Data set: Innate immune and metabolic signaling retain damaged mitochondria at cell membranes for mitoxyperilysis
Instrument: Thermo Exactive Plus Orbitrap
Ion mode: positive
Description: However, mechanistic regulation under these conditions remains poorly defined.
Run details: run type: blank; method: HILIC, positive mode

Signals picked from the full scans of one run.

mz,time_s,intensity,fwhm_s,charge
232.144,689,1.1e5,56,-
207.138,689,7.6e4,17,-
136.062,691,6.0e5,19,-
182.154,691,2.1e5,10,-
240.195,691,1.2e5,22,-
230.247,691,1.0e5,19,-
228.232,694,6.3e5,12,1
180.138,694,2.3e5,12,-
118.123,694,1.5e5,154,-
269.189,694,1.4e5,407,-
169.133,694,1.2e5,39,-
187.126,696,6.6e5,415,-
213.075,696,2.7e5,407,-
297.289,696,2.2e5,10,-
255.174,696,2.0e5,412,-
111.008,696,1.5e5,347,-
163.112,696,8.0e4,22,-
267.231,696,7.5e4,310,-
91.054,699,1.4e6,10,-
269.138,699,5.6e5,415,1
100.112,699,5.0e5,17,-
86.096,699,4.7e5,12,-
433.330,699,4.1e5,410,1
193.172,699,3.6e5,12,-
245.189,699,2.7e5,417,-
344.214,699,2.3e5,412,-
231.174,699,1.8e5,412,-
323.471,699,1.5e5,15,-
235.190,699,1.0e5,419,-
148.112,699,9.0e4,10,-
226.159,699,8.1e4,405,-
228.195,699,7.6e4,39,-
182.190,701,3.4e5,10,-
244.227,701,2.9e5,12,-
391.283,701,1.4e5,427,1
123.080,701,1.2e5,12,-
272.221,703,1.5e6,12,1
393.310,703,1.9e5,10,-
213.196,703,1.3e5,10,-
155.974,706,1.1e6,10,-
